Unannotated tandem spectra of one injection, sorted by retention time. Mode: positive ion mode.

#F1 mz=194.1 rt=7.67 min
131.0 100
113.0 53
149.0 49
167.1 41
119.0 36
110.0 29
99.0 21
167.0 17
100.0 10
173.4 5

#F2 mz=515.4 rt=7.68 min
350.3 100
350.8 57
351.3 37
370.8 25
416.2 16
440.0 13
123.1 10
352.2 10
350.2 10
407.9 10
452.2 10
361.3 9
387.2 9
209.1 9
231.2 9
458.0 9
359.8 9
387.2 9

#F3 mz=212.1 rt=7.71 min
194.9 100
131.0 98
144.0 65
191.9 60
117.1 55
212.2 55
187.1 52
199.1 44
134.9 37
127.0 36
158.9 29
132.9 20
187.0 14
203.3 6

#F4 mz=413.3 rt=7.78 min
413.3 100
355.2 56
370.9 48
337.2 39
313.2 33
388.9 32
119.1 31
368.9 31
144.9 30
157.5 28
287.4 28
141.0 27
297.3 27
164.0 26
180.0 26
254.0 26
208.9 25
264.3 25

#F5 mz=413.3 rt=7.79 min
413.3 100
314.9 52
388.9 49
157.0 43
334.9 43
136.9 41
254.9 41
363.1 41
313.8 40
141.0 39
337.2 39
125.0 38
351.9 38
291.0 38
358.5 38
365.0 37
344.4 36
288.9 35

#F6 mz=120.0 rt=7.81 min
106.1 100
107.1 41
96.5 5

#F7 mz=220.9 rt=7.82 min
159.0 100
187.6 59
214.9 56
171.5 54
160.9 52
171.0 50
160.0 46
122.9 43
116.9 41
98.0 40
105.1 39
141.0 38
134.9 35
212.9 17
157.0 8

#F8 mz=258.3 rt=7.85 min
237.0 100
216.9 85
131.0 61
221.9 53
218.9 47
252.9 47
199.9 46
248.9 44
200.9 42
212.0 41
221.3 40
149.0 37
210.9 36
155.0 34
99.0 29
253.0 23
254.0 23
234.9 18

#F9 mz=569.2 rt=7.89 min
569.2 100
226.9 14
509.8 14
442.5 13
567.4 13
429.2 13
289.1 11
508.8 11
462.4 11
195.0 11
569.3 11
510.8 10
438.8 9
371.2 9
312.5 9
525.3 9
494.8 8
436.8 8

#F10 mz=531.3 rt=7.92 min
119.1 100
263.1 37
120.1 35
133.1 27
302.5 25
515.4 25
177.1 24
274.9 23
111.0 22
237.7 21
235.1 21
422.8 20
177.1 19
465.4 19
190.1 19
233.4 19
129.0 18
320.5 18

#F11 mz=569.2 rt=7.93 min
569.2 100
227.0 31
140.1 31
263.1 28
301.9 27
366.9 27
417.5 27
524.8 25
481.8 24
398.2 23
211.1 22
478.8 22
387.9 22
390.9 22
298.9 22
487.8 22
527.8 20
385.9 20

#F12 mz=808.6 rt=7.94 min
808.6 100
553.3 93
147.0 63
193.1 53
361.1 53
684.7 52
604.5 51
688.2 50
761.7 47
598.8 46
373.2 45
750.5 44
614.7 43
747.1 43
750.5 43
466.9 42
277.1 41
572.2 41

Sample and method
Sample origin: Homo sapiens
Mass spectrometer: maXis
Preparation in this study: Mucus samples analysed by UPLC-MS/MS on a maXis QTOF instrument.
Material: sinus mucus
Study: CF sinusitis samples
Tags: cystic fibrosis, sinusitis, sputum
Repository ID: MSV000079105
